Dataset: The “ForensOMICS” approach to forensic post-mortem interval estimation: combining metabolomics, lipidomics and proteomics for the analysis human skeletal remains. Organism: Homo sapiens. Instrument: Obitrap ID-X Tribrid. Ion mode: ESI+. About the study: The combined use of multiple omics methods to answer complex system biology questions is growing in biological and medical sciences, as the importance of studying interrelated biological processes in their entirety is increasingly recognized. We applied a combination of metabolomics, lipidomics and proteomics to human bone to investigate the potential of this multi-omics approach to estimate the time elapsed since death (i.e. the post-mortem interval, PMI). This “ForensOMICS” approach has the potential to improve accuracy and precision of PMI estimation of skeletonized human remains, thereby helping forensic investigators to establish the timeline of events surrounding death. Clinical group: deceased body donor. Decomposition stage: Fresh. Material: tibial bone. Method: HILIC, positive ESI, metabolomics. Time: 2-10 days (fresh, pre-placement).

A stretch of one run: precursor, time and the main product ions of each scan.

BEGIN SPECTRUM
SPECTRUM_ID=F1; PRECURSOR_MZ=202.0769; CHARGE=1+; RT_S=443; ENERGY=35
m/z	Abund
58.055	0.030
72.080	0.058
86.096	0.055
102.091	0.037
119.081	0.031
134.172	0.031
202.077	1.000
END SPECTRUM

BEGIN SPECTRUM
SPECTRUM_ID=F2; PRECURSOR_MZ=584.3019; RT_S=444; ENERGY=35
m/z	Abund
89.059	0.639
105.069	0.320
112.075	0.432
140.070	0.551
171.039	0.385
239.138	0.349
296.159	1.000
367.197	0.656
END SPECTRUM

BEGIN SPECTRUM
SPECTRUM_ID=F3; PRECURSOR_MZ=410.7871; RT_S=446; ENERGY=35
m/z	Abund
70.065	0.906
72.987	0.839
88.874	0.740
121.162	0.854
191.185	1.000
207.119	0.795
223.855	0.876
238.227	0.831
306.721	0.863
351.832	0.793
END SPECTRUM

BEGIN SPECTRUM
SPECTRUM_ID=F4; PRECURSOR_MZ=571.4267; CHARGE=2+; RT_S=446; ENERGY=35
m/z	Abund
109.185	0.088
109.916	0.101
110.082	0.088
111.476	0.082
113.236	0.095
124.927	0.106
133.085	0.531
147.506	0.113
173.463	1.000
177.111	0.262
180.022	0.128
293.654	0.191
372.835	0.166
394.980	0.180
543.810	0.180
642.564	0.153
684.796	0.147
END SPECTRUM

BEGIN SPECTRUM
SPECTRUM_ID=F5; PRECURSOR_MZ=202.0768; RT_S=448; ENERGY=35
m/z	Abund
54.019	0.028
55.904	0.028
89.960	0.033
102.091	0.036
108.048	0.036
159.861	0.031
202.077	1.000
END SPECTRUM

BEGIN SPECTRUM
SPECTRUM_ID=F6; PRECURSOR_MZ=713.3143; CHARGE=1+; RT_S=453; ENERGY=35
m/z	Abund
89.060	0.421
114.850	0.119
133.086	0.172
136.076	1.000
137.079	0.363
137.099	0.124
182.082	0.155
221.139	0.173
223.108	0.189
241.009	0.129
310.247	0.155
377.388	0.134
533.240	0.170
END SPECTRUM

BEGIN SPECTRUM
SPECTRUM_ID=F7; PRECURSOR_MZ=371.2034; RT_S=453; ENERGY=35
m/z	Abund
62.891	0.237
70.065	0.419
88.884	0.215
89.059	0.251
90.023	0.228
97.858	0.229
98.060	0.377
192.144	0.360
222.112	0.218
371.203	1.000
END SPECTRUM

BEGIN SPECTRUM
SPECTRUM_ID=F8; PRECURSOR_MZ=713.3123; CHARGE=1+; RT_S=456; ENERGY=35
m/z	Abund
89.060	0.096
90.893	0.055
136.076	1.000
137.079	0.313
166.062	0.051
182.081	0.061
205.098	0.059
223.108	0.138
224.111	0.079
251.103	0.062
325.898	0.057
402.169	0.109
404.430	0.056
448.230	0.083
458.213	0.076
476.224	0.116
490.202	0.059
533.246	0.197
571.654	0.059
END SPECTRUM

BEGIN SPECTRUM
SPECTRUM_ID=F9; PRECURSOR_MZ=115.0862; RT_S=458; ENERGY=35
m/z	Abund
70.065	1.000
115.086	0.062
END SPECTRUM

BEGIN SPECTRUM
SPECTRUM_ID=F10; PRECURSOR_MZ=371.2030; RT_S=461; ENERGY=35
m/z	Abund
70.065	1.000
89.059	0.880
112.896	0.574
115.086	0.679
196.860	0.661
226.094	0.536
END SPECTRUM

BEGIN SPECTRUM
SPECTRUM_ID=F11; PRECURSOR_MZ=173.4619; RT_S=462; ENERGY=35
m/z	Abund
69.033	0.514
86.060	1.000
113.070	0.832
114.054	0.637
149.065	0.382
END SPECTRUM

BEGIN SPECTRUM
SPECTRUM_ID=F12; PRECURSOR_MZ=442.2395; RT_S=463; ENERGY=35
m/z	Abund
70.065	0.416
99.878	0.266
115.075	0.347
117.090	1.000
130.916	0.283
165.091	0.347
168.835	0.368
175.132	0.939
224.980	0.304
227.193	0.298
295.365	0.309
425.309	0.491
END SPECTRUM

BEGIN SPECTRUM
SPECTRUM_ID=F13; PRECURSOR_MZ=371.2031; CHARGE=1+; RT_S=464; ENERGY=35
m/z	Abund
70.065	0.651
84.989	0.088
86.054	0.080
101.118	0.083
129.048	0.085
140.082	0.106
155.144	0.080
160.077	0.087
166.891	0.084
173.988	0.083
269.160	0.100
282.995	0.077
371.203	1.000
END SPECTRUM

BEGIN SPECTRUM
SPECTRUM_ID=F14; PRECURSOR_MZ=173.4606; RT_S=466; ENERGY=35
m/z	Abund
56.992	0.380
69.033	0.469
86.060	1.000
88.917	0.381
109.075	0.501
113.070	0.629
114.054	0.629
151.880	0.384
END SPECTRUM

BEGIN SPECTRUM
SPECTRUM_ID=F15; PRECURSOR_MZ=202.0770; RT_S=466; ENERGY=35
m/z	Abund
138.077	0.044
151.984	0.035
202.077	1.000
END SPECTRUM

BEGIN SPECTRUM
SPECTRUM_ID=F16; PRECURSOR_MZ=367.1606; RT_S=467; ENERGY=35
m/z	Abund
64.090	0.245
68.923	0.298
70.065	1.000
90.078	0.288
94.960	0.289
322.266	0.289
END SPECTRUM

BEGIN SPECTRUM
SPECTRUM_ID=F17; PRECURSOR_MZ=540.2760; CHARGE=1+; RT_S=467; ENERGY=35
m/z	Abund
87.013	0.280
89.059	0.453
90.056	0.332
133.085	0.507
142.847	0.298
146.150	0.341
199.070	0.984
270.107	1.000
489.508	0.331
END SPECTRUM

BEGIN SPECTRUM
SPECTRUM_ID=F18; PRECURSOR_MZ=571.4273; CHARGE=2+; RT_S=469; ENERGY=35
m/z	Abund
114.387	0.155
116.849	0.203
125.715	0.262
133.085	1.000
147.337	0.252
147.348	0.278
147.356	0.585
147.366	0.406
147.377	0.381
159.545	0.265
173.458	0.549
179.487	0.251
189.486	0.244
211.475	0.269
212.034	0.250
215.757	0.339
221.219	0.282
287.686	0.295
339.869	0.255
448.970	0.291
496.815	0.296
563.411	0.327
983.444	0.331
993.438	0.303
END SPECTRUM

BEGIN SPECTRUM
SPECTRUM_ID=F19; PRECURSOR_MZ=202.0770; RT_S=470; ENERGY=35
m/z	Abund
57.080	0.032
82.067	0.032
202.077	1.000
END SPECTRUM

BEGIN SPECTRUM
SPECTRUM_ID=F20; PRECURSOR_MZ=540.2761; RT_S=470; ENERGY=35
m/z	Abund
86.985	0.562
89.059	0.656
99.037	0.587
99.882	0.592
133.085	0.805
176.915	0.650
202.990	0.662
286.967	0.652
295.348	0.598
327.200	1.000
515.405	0.654
END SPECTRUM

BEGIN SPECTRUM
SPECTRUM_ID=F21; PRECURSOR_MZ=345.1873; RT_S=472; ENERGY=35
m/z	Abund
70.065	0.336
89.059	0.145
107.956	0.160
113.876	0.143
133.837	0.156
172.107	0.335
193.872	0.156
282.218	0.137
345.188	1.000
END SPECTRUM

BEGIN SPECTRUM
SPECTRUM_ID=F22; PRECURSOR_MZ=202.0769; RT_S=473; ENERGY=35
m/z	Abund
62.060	0.032
102.011	0.032
102.091	0.039
127.987	0.032
190.901	0.034
202.077	1.000
END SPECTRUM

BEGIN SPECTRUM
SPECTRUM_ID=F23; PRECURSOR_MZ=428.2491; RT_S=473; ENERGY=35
m/z	Abund
70.065	1.000
86.059	0.412
100.997	0.439
136.153	0.386
138.153	0.431
149.143	0.360
393.284	0.469
END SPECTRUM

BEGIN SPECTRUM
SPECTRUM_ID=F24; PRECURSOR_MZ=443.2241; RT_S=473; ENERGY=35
m/z	Abund
114.055	0.508
142.049	0.728
161.087	0.425
171.075	0.436
202.109	0.535
236.887	0.473
268.092	0.644
279.719	0.548
303.234	0.556
307.374	0.436
313.114	1.000
339.744	0.503
350.239	0.527
364.810	0.460
387.436	0.477
430.525	0.471
END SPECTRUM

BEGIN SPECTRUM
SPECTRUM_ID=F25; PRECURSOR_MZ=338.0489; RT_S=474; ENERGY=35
m/z	Abund
63.003	0.370
66.842	0.328
76.237	0.333
111.554	0.321
143.553	0.403
147.338	0.519
147.348	0.643
147.356	1.000
147.367	0.565
147.374	0.421
150.511	0.346
162.222	0.330
164.729	0.423
173.456	0.501
173.464	0.759
200.537	0.337
233.532	0.371
264.751	0.365
END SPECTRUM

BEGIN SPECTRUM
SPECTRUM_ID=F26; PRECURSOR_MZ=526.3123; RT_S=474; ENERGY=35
m/z	Abund
88.039	0.466
93.901	0.324
133.085	0.643
231.250	0.282
247.028	0.277
327.200	0.503
341.304	1.000
END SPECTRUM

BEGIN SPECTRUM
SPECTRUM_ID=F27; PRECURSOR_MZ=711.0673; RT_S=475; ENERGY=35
m/z	Abund
87.044	0.043
88.064	0.051
89.060	0.070
105.924	0.031
133.086	0.056
137.854	0.035
152.976	0.039
177.044	0.417
179.041	0.334
181.038	0.038
230.047	0.070
242.271	0.034
283.051	0.678
285.048	1.000
287.045	0.227
328.667	0.035
336.054	0.197
338.052	0.361
340.050	0.110
391.056	0.062
459.816	0.038
637.444	0.037
END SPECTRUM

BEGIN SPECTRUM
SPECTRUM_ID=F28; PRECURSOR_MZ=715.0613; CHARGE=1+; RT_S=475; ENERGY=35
m/z	Abund
88.064	0.060
98.111	0.044
103.868	0.043
106.060	0.042
177.044	0.376
179.041	0.498
181.038	0.219
184.936	0.041
185.219	0.048
232.044	0.055
233.877	0.042
234.041	0.041
283.051	0.240
285.048	1.000
287.045	0.839
289.042	0.273
336.052	0.061
338.051	0.238
340.049	0.393
342.046	0.156
393.053	0.047
661.119	0.049
END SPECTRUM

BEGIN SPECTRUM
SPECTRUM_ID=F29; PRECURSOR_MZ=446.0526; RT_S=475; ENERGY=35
m/z	Abund
71.037	0.634
72.022	0.563
88.063	1.000
133.085	0.642
207.005	0.642
END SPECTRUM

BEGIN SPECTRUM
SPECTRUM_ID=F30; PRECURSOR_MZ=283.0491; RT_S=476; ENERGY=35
m/z	Abund
66.792	0.422
70.894	0.419
83.225	0.420
89.059	0.733
93.440	0.451
104.610	0.419
107.559	0.447
127.759	0.406
137.222	0.451
164.355	0.443
173.457	0.786
173.465	1.000
215.341	0.450
END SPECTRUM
